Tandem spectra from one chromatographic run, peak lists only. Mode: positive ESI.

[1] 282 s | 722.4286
- +++ (>50%): 722.4267, 621.3062
- ++ (15-50%): 102.1285, 666.3635
- + (<15%): 338.3409, 360.3221, 643.2922, 675.6725, 694.3973, 509.1843, 565.2439, 675.5253, 579.5327, 321.3128

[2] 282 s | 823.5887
- +++ (>50%): 722.4279, 805.5540
- ++ (15-50%): 621.3076, 184.0725
- + (<15%): 666.3674, 338.3411, 694.3970, 509.1828, 185.0765, 643.2905, 675.6738, 360.3246, 565.2442, 721.3134, 764.4855

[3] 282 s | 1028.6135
- +++ (>50%): 621.3079
- ++ (15-50%): 823.5640, 805.5536, 638.3344, 722.4261
- + (<15%): 1028.6105, 184.0727, 565.2455, 509.1848, 391.2834

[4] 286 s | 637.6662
- +++ (>50%): 621.3086
- ++ (15-50%): 509.1842
- + (<15%): 565.2465, 453.1216, 335.1764, 279.1137, 223.0515, 271.2051

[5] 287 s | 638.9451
- +++ (>50%): 622.3100, 621.3066
- ++ (15-50%): 509.1832, 510.1867, 566.2488, 565.2461
- + (<15%): 453.1217, 454.1259, 335.1767, 279.1143, 223.0518, 336.1805, 271.2053, 280.1177, 272.2087, 623.9384, 397.0594, 215.1428

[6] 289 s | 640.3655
- +++ (>50%): 623.3147
- + (<15%): 511.1909, 567.2532, 510.1878, 509.1844, 622.3117, 621.3091, 566.2502, 455.1277, 453.1217

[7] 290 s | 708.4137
- +++ (>50%): 708.4135
- + (<15%): 88.1139, 623.3155, 511.1891, 567.2523, 510.1878, 640.3395, 706.1465, 455.1273, 566.2480

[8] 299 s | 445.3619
- +++ (>50%): 149.0239, 413.2656
- ++ (15-50%): 391.2820, 167.0347, 436.3443
- + (<15%): 279.1625, 209.0797, 301.1400, 413.2947, 445.3668, 307.3073, 191.0701, 427.3555, 137.0573, 139.0772, 293.1896, 419.3637, 403.3431

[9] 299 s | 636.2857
- +++ (>50%): 621.3082
- ++ (15-50%): 509.1841, 565.2468
- + (<15%): 413.2644, 453.1214, 223.0505, 279.1144, 391.2841, 335.1789, 271.2055, 436.3447, 569.2423, 445.3654, 433.1527

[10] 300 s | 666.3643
- +++ (>50%): 621.3105, 666.3682, 643.2924
- ++ (15-50%): 509.1843
- + (<15%): 565.2460, 638.3361, 453.1231, 335.1780

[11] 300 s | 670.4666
- +++ (>50%): 621.3082, 666.3663
- ++ (15-50%): 643.2902
- + (<15%): 509.1824, 565.2454, 670.4644, 453.1176, 638.3399, 335.1761

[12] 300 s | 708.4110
- +++ (>50%): 708.4119, 621.3097
- ++ (15-50%): 666.3665, 643.2919, 88.1134, 687.5410
- + (<15%): 184.0730, 509.1830, 565.2485, 670.4641, 453.1182, 645.3267, 706.1395, 638.3380, 625.4141, 385.2874, 433.1516

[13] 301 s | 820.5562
- +++ (>50%): 820.5461, 708.4148
- ++ (15-50%): 621.3105, 666.3685, 643.2911, 761.4722
- + (<15%): 687.5424, 637.4782, 509.1836, 184.0728, 565.2522, 670.4691, 645.3260

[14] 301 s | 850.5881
- +++ (>50%): 820.5435, 708.4128
- ++ (15-50%): 850.5889, 832.5804, 621.3072, 761.4715, 666.3648
- + (<15%): 637.4782, 184.0727, 643.2923, 687.5431

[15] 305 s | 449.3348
- +++ (>50%): 59.0626
- ++ (15-50%): 446.3820, 338.3466, 428.3933, 449.3309
- + (<15%): 139.0754, 428.4131, 165.0931, 152.0718, 140.0786, 203.1252, 446.3537, 166.0929, 147.1186, 133.1001

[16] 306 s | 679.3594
- +++ (>50%): 675.5406, 184.0727, 679.3563
- ++ (15-50%): 59.0627
- + (<15%): 428.3888, 446.3692, 338.3434, 675.4219, 461.4001, 449.3311, 429.3700, 675.4571

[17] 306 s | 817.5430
- +++ (>50%): 782.5681, 800.5742
- ++ (15-50%): 184.0727, 679.3627, 784.5811, 766.5712
- + (<15%): 675.5412, 817.5502, 764.5577, 688.3923, 219.1741, 632.3313, 428.3949

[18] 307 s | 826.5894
- +++ (>50%): 808.5834, 826.5924, 822.5580, 782.5658
- ++ (15-50%): 184.0730, 800.5759, 804.5527
- + (<15%): 817.5459, 784.5815, 675.5458, 679.3605, 763.4836, 688.3941, 764.5622, 766.5695, 549.4846, 639.4916, 436.3419

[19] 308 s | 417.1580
- +++ (>50%): 417.1551
- ++ (15-50%): 147.1171, 57.0736
- + (<15%): 229.0010, 335.1700, 184.0795, 279.0991, 223.0462, 147.0271, 147.1272, 165.0297, 147.0209

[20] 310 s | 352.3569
- +++ (>50%): 352.3599, 149.0219, 219.0557
- ++ (15-50%): 195.0559, 279.1292, 195.0184, 177.0448, 279.0939, 237.0658, 177.0079, 149.0405
- + (<15%): 219.0756, 219.0930, 209.0797, 173.0486, 177.0267, 237.0283, 57.0751

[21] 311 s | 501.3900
- +++ (>50%): 413.2646, 149.0233, 391.2889
- ++ (15-50%): 436.3370, 279.1598
- + (<15%): 167.0316, 209.0762, 501.3918, 478.3835, 352.3549, 301.1382, 279.0892, 191.0704, 478.4234, 219.0862

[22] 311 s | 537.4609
- +++ (>50%): 413.2642
- ++ (15-50%): 391.2838, 149.0234, 501.3827, 436.3417, 478.3885, 279.1566, 209.0799, 167.0334, 352.3563, 436.3284, 59.0626
- + (<15%): 191.0699, 413.2382, 413.3042, 220.0942, 437.3248

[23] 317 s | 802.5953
- +++ (>50%): 784.5831, 802.5934
- ++ (15-50%): 184.0735
- + (<15%): 675.5413

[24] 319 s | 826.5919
- +++ (>50%): 808.5826, 826.5914, 824.5755
- ++ (15-50%): 184.0731, 822.5012, 806.5658
- + (<15%): 765.5001, 641.5078, 817.5421, 701.5575, 564.3431, 632.3317

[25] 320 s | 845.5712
- +++ (>50%): 808.5822, 826.5900
- ++ (15-50%): 845.5734, 184.0731, 824.5739
- + (<15%): 822.5024, 806.5641, 765.4999, 817.5461, 641.5131, 767.5014, 822.5605

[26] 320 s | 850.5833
- +++ (>50%): 808.5795, 850.5871, 826.5898
- ++ (15-50%): 845.5733, 832.5807, 824.5729, 184.0724
- + (<15%): 822.5010, 806.5714, 791.5120, 765.5010, 219.1738, 667.5142, 817.5492

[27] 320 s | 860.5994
- +++ (>50%): 850.5893, 858.5679, 860.5996, 808.5820, 832.5828
- ++ (15-50%): 826.5939, 518.4910, 845.5743, 842.5958, 784.5816, 824.5749, 802.5927, 184.0728
- + (<15%): 262.2518, 791.5161, 822.4993, 806.5674, 536.4989

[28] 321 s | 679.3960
- +++ (>50%): 184.0729, 679.3903
- ++ (15-50%): 608.4636, 413.2647
- + (<15%): 59.0625, 185.0757, 590.4512, 186.0778, 621.3420, 340.3530, 301.1432

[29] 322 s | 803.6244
- +++ (>50%): 785.5856, 723.5377
- ++ (15-50%): 184.0731, 782.5674, 664.4648
- + (<15%): 540.4739, 764.5535, 413.2645, 185.0757, 786.4984

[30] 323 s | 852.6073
- +++ (>50%): 785.5862, 834.5973, 852.6080, 803.5956
- ++ (15-50%): 184.0732, 723.5379
- + (<15%): 782.5682, 413.2662, 664.4670, 575.5016, 540.4749, 185.0759, 764.5571

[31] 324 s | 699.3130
- +++ (>50%): 119.0854, 654.4398
- ++ (15-50%): 120.0892, 184.0708
- + (<15%): 640.4590, 697.5214, 675.5438, 516.4621, 129.0547, 386.2980, 653.4422, 653.4141, 135.0793, 639.4445, 640.4366, 117.0734, 146.9821, 146.9890

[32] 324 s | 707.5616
- +++ (>50%): 699.5007
- ++ (15-50%): 707.5632, 654.4426
- + (<15%): 648.4890, 524.4989, 640.4571, 516.4621, 184.0723, 697.5247, 675.5386, 698.5138

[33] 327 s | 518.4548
- +++ (>50%): 431.3511
- ++ (15-50%): 489.4040, 88.1132
- + (<15%): 518.4580, 429.3726, 461.3975, 167.0692, 476.4055, 413.3392, 447.3425, 207.0994, 403.3564

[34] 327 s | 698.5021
- +++ (>50%): 698.5030, 653.4388, 431.3508
- ++ (15-50%): 489.4040, 119.0854, 670.4643
- + (<15%): 518.4536, 639.4540, 515.4611, 429.3700, 385.2952, 413.3303, 519.3657, 461.3949, 476.4090, 533.3764, 515.3688, 533.3484

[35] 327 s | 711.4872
- +++ (>50%): 698.5016
- ++ (15-50%): 653.4384, 711.4931, 431.3517
- + (<15%): 489.4019, 670.4677, 518.4517, 639.4550, 59.0625, 515.4638, 519.3631, 652.4724, 385.2935, 429.3754, 461.4011

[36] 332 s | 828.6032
- +++ (>50%): 810.5986, 828.6071
- ++ (15-50%): 184.0734, 704.5217
- + (<15%): 469.3639, 727.5699, 727.5057

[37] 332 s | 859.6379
- +++ (>50%): 810.5966, 828.6064
- ++ (15-50%): 413.2653, 184.0733
- + (<15%): 859.6327, 469.3629, 704.5222

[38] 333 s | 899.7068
- +++ (>50%): 613.5162, 810.5965, 828.6062
- ++ (15-50%): 453.3347, 890.5692, 413.2659, 899.6971, 873.5465, 429.3748
- + (<15%): 859.6173, 859.6533, 859.5920, 469.3578, 327.2889, 893.5793, 453.3958, 893.6172, 893.4726

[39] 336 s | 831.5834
- +++ (>50%): 831.5863
- ++ (15-50%): 677.5557
- + (<15%): 813.6074, 184.0734, 677.4780, 219.1748, 617.1763, 185.0761, 771.5465, 773.5450, 220.1780

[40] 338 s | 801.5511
- +++ (>50%): 801.5460, 219.1749
- ++ (15-50%): 784.5215
- + (<15%): 728.4601, 220.1427, 711.5367, 203.1433, 798.9787, 652.4648, 219.9236

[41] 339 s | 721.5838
- +++ (>50%): 721.5793, 184.0734
- + (<15%): 149.0235, 445.3665, 429.3733, 447.3522, 203.1263, 165.0926, 167.0307, 185.0753, 447.3889, 125.0049, 447.3281, 204.1322, 166.0988

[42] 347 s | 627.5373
- +++ (>50%): 627.5284, 429.3680, 489.3924
- ++ (15-50%): 603.5264, 177.0900, 431.3504
- + (<15%): 383.3671, 167.0703, 191.1457, 137.0947, 341.3016, 149.0956, 131.0813, 233.1488, 165.0888, 203.1801, 163.0779, 317.2503

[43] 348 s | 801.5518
- +++ (>50%): 801.5459, 219.1736
- ++ (15-50%): 784.5215
- + (<15%): 752.5166, 727.5696, 728.4582, 715.5698, 203.1420, 693.4425

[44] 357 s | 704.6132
- +++ (>50%): 184.0730
- ++ (15-50%): 185.0757
- + (<15%): 686.5634, 702.3217, 124.9999

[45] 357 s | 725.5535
- +++ (>50%): 725.5527, 705.5777
- ++ (15-50%): 184.0731, 666.4791
- + (<15%): 542.4878, 185.0759, 704.5746, 186.0772

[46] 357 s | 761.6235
- +++ (>50%): 725.5538
- ++ (15-50%): 703.5715, 705.5757, 666.4781, 542.4872, 184.0723
- + (<15%): 704.5751

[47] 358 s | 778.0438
- +++ (>50%): 703.5706, 725.5516
- ++ (15-50%): 705.5773, 184.0725, 666.4781, 761.5933, 542.4904
- + (<15%): 595.4710, 719.4552, 704.5677, 758.5532, 756.5573

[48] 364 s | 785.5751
- +++ (>50%): 785.5776
- ++ (15-50%): 781.5553, 184.0735
- + (<15%): 185.0762, 725.5543, 186.0776, 780.5477, 666.4806

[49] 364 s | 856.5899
- +++ (>50%): 785.5759, 856.5823
- ++ (15-50%): 184.0729
- + (<15%): 781.5551, 725.5529, 838.6229, 185.0768, 784.5715

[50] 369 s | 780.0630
- +++ (>50%): 184.0732, 729.5873
- + (<15%): 778.0511

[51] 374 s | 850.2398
- +++ (>50%): 828.5478
- ++ (15-50%): 769.4735, 645.4828
- + (<15%): 764.5439, 623.4979, 850.2482

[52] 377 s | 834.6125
- +++ (>50%): 754.5338
- ++ (15-50%): 184.0725, 717.5861
- + (<15%): 695.4584, 571.4681, 185.0761, 549.4854, 733.5534, 758.5721

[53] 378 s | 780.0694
- +++ (>50%): 770.5659
- ++ (15-50%): 184.0728
- + (<15%): 581.5389, 759.5698, 758.5659, 580.5329, 579.5285, 760.5703, 721.4727

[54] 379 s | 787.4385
- +++ (>50%): 780.5482, 770.5657
- ++ (15-50%): 184.0726
- + (<15%): 759.5685, 783.5681, 782.5664, 758.5652, 784.5750, 581.5355, 760.5742, 721.4734, 597.4846, 185.0755, 186.0772, 580.5344, 579.5289

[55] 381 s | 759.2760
- +++ (>50%): 184.0733
- ++ (15-50%): 185.0755
- + (<15%): 757.1403, 125.0003, 184.9605, 86.0980, 184.8644, 184.8499, 496.3387, 497.3412

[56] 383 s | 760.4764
- +++ (>50%): 184.0733
- ++ (15-50%): 185.0761, 186.0779
- + (<15%): 758.1399, 125.0000, 740.5217, 599.5008

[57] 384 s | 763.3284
- +++ (>50%): 760.5725, 184.0734
- ++ (15-50%): 185.0762
- + (<15%): 186.0777

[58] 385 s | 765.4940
- +++ (>50%): 760.5710, 763.5816
- ++ (15-50%): 624.5030, 580.5366, 184.0729
- + (<15%): 579.5331, 762.5775, 185.0762, 186.0771, 623.4985, 187.0803

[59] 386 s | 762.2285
- +++ (>50%): 756.5490, 184.0726
- ++ (15-50%): 185.0759, 186.0773
- + (<15%): 187.0798, 758.5671

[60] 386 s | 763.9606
- +++ (>50%): 761.5731
- ++ (15-50%): 184.0725, 756.5496, 185.0756, 186.0776
- + (<15%): 623.5012, 579.5325, 187.0803, 758.5684

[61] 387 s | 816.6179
- +++ (>50%): 758.5650
- ++ (15-50%): 762.5757, 184.0726, 816.6132, 763.5814, 761.5744
- + (<15%): 764.5363, 623.4988, 579.5314, 756.5491, 808.5806

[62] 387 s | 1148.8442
- +++ (>50%): 758.5652
- ++ (15-50%): 816.6118, 780.5466
- + (<15%): 762.5778, 184.0723, 781.5483, 759.5671, 763.5797, 782.5641, 761.5749, 764.5377, 808.5789

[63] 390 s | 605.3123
- +++ (>50%): 605.3160, 575.3032
- ++ (15-50%): 117.0088
- + (<15%): 428.2471, 347.1709, 347.1913, 165.0311

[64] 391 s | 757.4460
- +++ (>50%): 184.0729, 605.3135
- ++ (15-50%): 575.3030
- + (<15%): 185.0761, 428.2492, 124.9992

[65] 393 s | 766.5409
- +++ (>50%): 625.5161
- ++ (15-50%): 184.0727
- + (<15%): 758.5631, 339.2878

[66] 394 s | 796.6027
- +++ (>50%): 184.0729, 766.5630
- ++ (15-50%): 625.5156
- + (<15%): 580.5353, 758.5652

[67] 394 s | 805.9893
- +++ (>50%): 796.5822
- ++ (15-50%): 184.0727
- + (<15%): 785.5845, 784.5800, 747.4906, 623.4981, 786.5919

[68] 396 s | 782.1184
- +++ (>50%): 184.0736
- ++ (15-50%): 746.5676
- + (<15%): 780.0598

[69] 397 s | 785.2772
- +++ (>50%): 184.0732
- ++ (15-50%): 185.0755
- + (<15%): 783.0715, 125.0001, 184.9605, 86.0979

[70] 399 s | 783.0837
- +++ (>50%): 184.0733
- ++ (15-50%): 748.5347
- + (<15%): 185.0756, 385.2731, 780.5472, 758.5651, 781.5515, 759.5689, 781.0642, 124.9997

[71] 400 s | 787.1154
- +++ (>50%): 184.0736
- ++ (15-50%): 185.0763, 783.5707
- + (<15%): 186.0775, 782.5661, 784.5811, 124.9997

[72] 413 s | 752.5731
- +++ (>50%): 744.5868
- ++ (15-50%): 184.0735, 611.5362
- + (<15%): 726.5400

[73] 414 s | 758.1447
- +++ (>50%): 184.0737
- ++ (15-50%): 744.5879, 752.5524, 611.5377
- + (<15%): 726.5401

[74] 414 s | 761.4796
- +++ (>50%): 184.0733
- ++ (15-50%): 185.0755, 759.1496
- + (<15%): 125.0002, 184.9604, 758.5653, 497.3415, 184.8646, 184.8500, 86.0980, 496.3383

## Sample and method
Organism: Homo sapiens
This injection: material: plasma
Project: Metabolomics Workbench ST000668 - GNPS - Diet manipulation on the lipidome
